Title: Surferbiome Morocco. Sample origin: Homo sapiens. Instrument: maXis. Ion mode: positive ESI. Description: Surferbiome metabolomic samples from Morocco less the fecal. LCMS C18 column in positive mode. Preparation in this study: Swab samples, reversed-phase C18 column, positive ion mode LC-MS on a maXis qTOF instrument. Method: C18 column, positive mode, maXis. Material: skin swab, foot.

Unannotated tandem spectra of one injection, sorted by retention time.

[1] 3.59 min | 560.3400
89.062:81 101.061:50 125.099:40 133.088:100 155.102:28 163.046:33 175.101:32 185.118:32 186.117:30 199.128:29 199.132:29 199.145:28 205.128:33 219.124:29 221.142:56 223.064:28 229.120:28 233.078:48 249.126:28 265.167:31 303.123:28 331.134:33 337.107:50 349.197:43 351.217:39 423.701:31 427.231:32 435.202:29 455.218:33 467.262:33 505.285:40 524.322:28 529.308:28 543.335:28 552.847:35 557.855:29

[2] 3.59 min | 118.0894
75.047:22 89.059:20 118.089:100

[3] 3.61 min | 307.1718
97.067:21 107.054:23 115.075:21 129.039:23 131.051:18 133.110:23 151.110:19 159.093:19 171.101:23 172.085:19 173.096:30 174.100:36 181.124:24 182.123:19 183.101:20 187.127:18 188.121:20 189.110:18 205.131:20 213.125:30 219.142:23 227.147:22 235.131:19 238.088:18 244.915:25 245.124:23 246.164:26 251.138:26 260.157:25 273.186:18 285.112:22 291.128:20 291.198:23 305.175:26 305.210:19 307.169:100

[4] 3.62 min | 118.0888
89.063:25 99.050:29 113.113:2 118.089:100

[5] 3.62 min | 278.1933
95.090:59 105.073:55 109.070:45 120.091:36 135.081:50 151.115:45 152.116:46 155.107:41 162.058:38 167.112:46 169.035:40 172.093:57 179.078:41 183.109:43 184.073:40 189.164:41 192.095:56 199.073:37 201.131:40 205.102:89 211.972:44 216.145:40 217.099:35 221.041:44 222.074:44 233.140:100 235.220:44 250.115:60 255.126:44 259.099:44 259.139:40 259.169:40 261.108:57 263.190:40 263.214:40 278.197:91

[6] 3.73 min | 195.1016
89.061:17 91.057:17 95.090:13 99.051:20 107.086:15 121.071:23 135.056:17 136.071:19 151.139:19 159.116:21 163.039:22 177.091:15 177.141:19 178.132:17 181.041:17 184.100:23 190.986:16 195.100:100

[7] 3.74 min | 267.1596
95.049:20 99.079:27 105.071:21 107.084:21 125.062:59 133.103:30 139.116:20 143.087:22 161.130:26 161.166:29 172.090:30 174.062:21 176.119:29 177.096:28 177.136:19 178.121:31 185.042:21 187.980:30 191.141:30 197.014:24 209.053:23 209.119:27 219.101:30 229.092:24 231.137:22 231.158:31 233.150:20 242.045:25 247.128:51 248.126:29 249.110:31 249.152:22 251.135:25 251.166:27 257.076:21 267.157:100

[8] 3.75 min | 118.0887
89.057:8 118.089:100

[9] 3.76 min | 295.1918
93.073:35 93.086:41 95.055:40 99.050:37 109.099:36 119.088:38 123.079:78 125.028:37 125.102:35 133.048:40 147.120:39 161.098:40 167.068:41 173.074:39 183.011:40 193.166:47 195.113:38 196.169:37 200.095:43 202.170:46 209.118:100 209.143:43 211.074:35 214.020:37 221.041:37 231.116:74 241.196:35 243.086:37 271.092:43 276.178:99 277.221:43 279.029:45 284.149:37 288.100:52 293.207:59 295.189:87

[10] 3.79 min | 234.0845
79.994:23 100.992:22 120.045:22 135.080:22 138.063:17 151.110:28 154.047:27 159.083:22 161.113:27 170.098:26 175.126:17 177.059:25 187.887:21 190.166:14 193.089:26 195.033:17 197.078:26 199.115:22 201.100:29 202.116:30 205.117:30 205.231:22 210.104:37 213.090:29 215.030:19 216.087:33 216.128:25 216.174:23 217.138:55 223.088:28 223.127:16 224.096:33 232.066:16 234.084:100

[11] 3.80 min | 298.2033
95.119:23 97.103:25 108.084:29 114.098:26 126.100:22 129.093:31 132.103:25 140.109:23 145.030:24 155.107:26 163.089:31 167.015:29 167.092:22 172.215:24 179.001:24 180.106:27 183.138:22 199.073:26 207.112:23 211.079:43 215.027:28 219.130:27 222.068:27 225.112:35 239.255:31 247.135:23 251.185:29 253.142:27 268.140:28 279.217:27 282.774:24 283.078:24 283.182:25 286.799:24 287.122:29 298.204:100

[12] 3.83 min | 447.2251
85.070:29 109.066:32 109.107:35 121.101:29 123.088:39 139.076:46 141.094:53 151.078:42 157.143:37 167.073:47 167.105:37 168.121:33 171.105:53 177.128:29 218.081:31 220.093:38 227.133:89 241.110:73 245.141:100 291.077:34 316.229:32 337.103:31 351.221:30 375.357:35 385.221:30 402.153:33 411.203:90 411.277:50 412.205:48 417.082:31 429.215:55 430.209:37 430.313:33 431.228:58 432.248:42 445.261:53

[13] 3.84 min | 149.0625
77.006:2 105.036:16 106.041:2 107.090:1 121.066:1 121.954:1 130.009:2 131.083:2 131.104:2 132.002:2 146.992:2 147.081:2 149.063:100

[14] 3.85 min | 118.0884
91.051:16 110.856:16 118.088:100

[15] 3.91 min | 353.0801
99.081:36 109.049:40 109.067:52 119.058:46 121.068:53 125.093:36 139.081:36 149.064:40 151.117:67 163.112:42 164.078:38 167.104:38 170.057:41 175.068:40 175.136:63 180.138:36 183.082:38 199.129:38 207.120:41 207.158:37 224.277:39 241.106:52 289.045:45 300.033:40 300.216:38 315.205:62 317.173:52 319.234:45 324.146:38 340.103:38 345.720:45 350.370:38 351.144:37 351.182:61 351.219:90 353.079:100

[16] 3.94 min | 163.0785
103.056:5 105.001:9 105.035:56 105.073:4 106.038:8 107.084:5 113.026:7 127.082:5 128.101:3 132.059:8 134.033:8 140.065:8 141.922:6 146.065:7 155.055:6 163.077:100

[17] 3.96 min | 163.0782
76.993:5 80.895:9 86.098:15 100.998:9 105.036:89 106.041:9 110.087:15 117.062:12 135.085:9 160.075:7 163.079:100

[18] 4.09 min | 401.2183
85.028:9 91.057:9 93.071:11 97.106:9 107.087:10 107.102:10 115.073:10 121.101:9 123.086:9 125.097:9 137.060:10 139.082:10 143.110:9 152.079:10 157.086:10 159.115:9 171.104:18 175.109:10 177.117:9 195.099:17 197.142:9 205.091:10 210.120:10 211.144:9 227.125:14 258.097:10 282.723:9 293.206:9 323.180:9 328.703:10 329.168:9 367.212:9 382.262:9 383.208:13 399.300:9 401.215:100

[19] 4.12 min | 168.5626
83.031:37 84.971:45 100.992:53 105.035:100 107.094:50 111.043:36 123.082:70 151.015:38 151.046:33 151.071:40 151.100:42 157.021:53 157.051:20 157.079:37 166.086:57

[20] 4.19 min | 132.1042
86.098:57 87.100:10 90.056:5 93.946:10 132.107:100

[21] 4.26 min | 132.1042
86.097:62 87.101:6 132.105:100

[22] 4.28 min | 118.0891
91.057:26 99.047:25 118.088:100

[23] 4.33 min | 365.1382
108.964:7 125.102:7 135.122:8 149.096:7 158.154:8 167.073:19 169.091:8 172.132:9 175.078:8 177.069:7 184.075:7 191.018:7 194.084:9 195.099:9 195.152:8 201.094:7 207.146:8 217.134:7 223.094:9 225.147:7 229.171:9 237.019:18 254.038:8 255.151:8 289.194:7 295.160:7 307.140:9 324.136:9 324.211:7 327.264:7 328.250:7 345.225:7 347.244:7 348.356:7 363.225:10 365.138:100

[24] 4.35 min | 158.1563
97.014:15 102.095:40 111.084:14 116.897:5 138.032:9 141.093:12 141.121:7 154.079:6 158.157:100

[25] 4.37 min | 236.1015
97.103:30 99.046:14 99.087:13 101.062:16 109.074:12 112.988:17 120.082:12 125.098:15 133.007:15 135.124:12 139.039:14 149.016:18 153.024:19 159.123:13 163.079:15 172.139:23 173.098:12 177.091:11 191.042:24 192.040:12 205.222:13 209.048:27 210.051:14 212.122:19 219.098:23 224.143:18 225.016:14 227.066:19 233.017:17 236.100:100

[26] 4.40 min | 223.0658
97.107:27 105.037:22 121.068:16 135.117:29 141.090:19 143.112:26 149.091:21 157.019:22 163.044:33 164.989:12 165.096:32 166.134:20 167.112:26 177.030:19 181.063:30 191.004:31 191.091:22 191.124:20 192.873:20 193.102:18 194.994:26 202.111:47 205.097:21 207.038:38 208.031:18 209.018:19 210.009:13 218.960:13 223.069:100

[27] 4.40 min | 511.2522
91.055:14 111.080:13 113.065:14 117.926:13 118.086:13 149.065:13 155.115:13 159.123:13 162.978:14 187.147:14 201.176:14 209.116:16 214.055:13 221.159:13 227.060:21 243.151:16 263.054:15 264.126:13 265.238:15 301.136:17 303.085:17 320.190:14 335.208:16 344.199:13 346.841:15 347.200:15 453.263:13 471.192:15 475.267:16 493.322:16 496.309:23 508.299:16 509.234:16 509.267:18 509.566:13 511.253:100

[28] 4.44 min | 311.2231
99.047:46 99.081:60 107.087:86 127.121:68 137.093:34 140.114:43 142.128:44 149.101:35 149.136:39 153.096:35 155.108:60 155.145:45 163.116:37 165.126:36 167.148:38 170.096:40 175.146:36 185.096:38 189.121:67 199.151:45 215.094:39 217.230:35 218.084:44 222.204:45 257.162:40 267.195:35 275.154:38 276.164:37 277.222:59 283.088:37 292.197:68 293.212:100 294.217:55 295.235:55 301.149:39 309.165:67

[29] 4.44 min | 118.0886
117.105:14 117.736:14 117.853:14 118.089:100

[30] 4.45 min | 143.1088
84.962:19 97.065:28 113.965:29 115.011:19 115.966:26 123.973:39 125.101:29 125.988:20 127.073:31 143.110:100

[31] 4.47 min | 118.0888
84.236:7 88.253:13 118.089:100

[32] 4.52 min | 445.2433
118.088:32 125.096:58 132.105:74 149.062:100 150.067:57 151.066:46 175.041:31 185.118:33 189.115:37 190.098:32 193.086:43 211.097:46 215.129:31 221.854:32 227.130:94 233.082:99 239.135:91 241.143:43 242.141:35 244.140:31 247.125:31 252.096:33 280.215:41 282.165:36 291.155:49 292.146:32 293.155:35 350.098:31 351.147:43 403.210:31 410.223:56 427.230:76 428.209:39 429.254:64 429.803:32 443.231:37

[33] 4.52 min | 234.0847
77.912:88 98.978:98 100.998:66 105.041:88 115.036:34 158.960:60 164.116:63 178.998:56 179.834:63 187.114:87 189.115:94 189.175:41 190.067:74 194.114:85 201.010:65 215.085:66 217.107:100 218.110:54 223.115:81 224.098:66 227.099:87 231.164:71 231.258:41 234.084:91

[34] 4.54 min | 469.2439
95.053:13 99.085:12 109.107:11 132.110:12 161.098:13 175.115:12 185.129:12 189.099:12 196.133:13 199.157:11 205.140:19 207.143:12 211.096:17 212.099:21 216.148:12 223.094:13 225.111:23 232.103:13 233.084:24 243.128:14 246.139:12 259.219:13 261.112:50 262.113:20 265.146:15 305.185:13 325.160:12 355.220:12 367.748:12 401.261:12 433.152:14 435.314:13 466.764:12 467.230:38 467.259:26 469.245:100

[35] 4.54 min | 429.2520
95.051:52 95.086:51 97.102:62 99.048:50 105.041:50 109.106:52 118.091:95 127.120:49 133.104:85 140.117:49 149.062:87 151.113:54 155.109:48 163.077:90 175.152:47 203.131:89 204.051:53 214.084:55 215.188:57 221.118:49 231.191:51 243.163:47 275.128:100 281.165:49 333.181:48 359.261:56 375.262:52 392.691:55 393.225:81 393.276:52 395.281:78 411.244:54 412.254:50 422.753:51 427.241:66 427.340:78

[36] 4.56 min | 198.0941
105.035:5 108.047:6 109.055:9 115.062:8 118.069:3 123.084:8 125.064:7 128.065:6 129.070:6 130.066:6 139.020:3 139.036:5 140.044:4 144.066:8 151.037:5 152.084:7 153.069:6 153.113:8 155.075:6 156.081:5 168.082:5 170.098:4 171.103:5 177.104:4 178.071:5 179.144:8 181.089:5 183.075:6 196.050:6 196.091:5 198.094:100

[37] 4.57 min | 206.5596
93.071:30 105.038:100 109.101:14 117.052:52 125.990:39 127.113:39 137.100:44 143.997:27 145.120:40 149.096:44 155.149:56 159.123:39 160.989:69 162.096:34 168.892:5 176.097:56 176.969:35 179.007:32 179.104:32 182.005:34 185.107:41 186.098:48 189.066:39 195.052:56 202.082:43 203.112:66

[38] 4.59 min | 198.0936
100.073:12 105.035:19 115.111:12 123.135:3 125.068:6 129.921:19 139.111:13 140.053:13 142.019:23 153.066:19 155.062:19 157.088:14 161.007:21 163.084:12 167.073:12 170.098:13 173.959:13 177.043:4 179.111:16 179.149:14 181.099:15 181.130:14 181.158:22 183.100:18 196.072:12 198.095:100

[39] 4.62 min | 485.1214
93.909:9 99.047:11 123.080:8 125.097:11 129.054:9 163.079:9 167.109:11 199.098:11 221.147:9 227.129:11 228.137:9 241.146:9 245.139:13 261.054:37 261.112:100 262.113:22 279.188:9 283.163:14 288.197:10 322.134:9 371.654:10 372.206:9 372.240:9 399.678:11 413.259:13 418.175:9 431.234:9 433.214:10 435.281:9 451.237:14 451.283:14 465.294:12 467.225:9 469.244:9 483.279:17 485.122:40

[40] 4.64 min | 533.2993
83.054:40 94.015:45 123.084:90 132.104:43 136.013:40 163.115:53 202.045:40 204.139:49 227.130:87 235.141:40 235.171:41 279.105:47 281.208:42 282.112:40 283.195:42 291.117:40 301.174:43 308.186:45 309.205:100 343.200:52 345.203:77 352.218:40 359.216:63 369.231:50 374.760:42 377.231:44 387.233:49 419.241:57 457.211:53 459.275:53 499.296:43 513.283:57 515.281:73 531.255:66 531.293:44 533.303:78
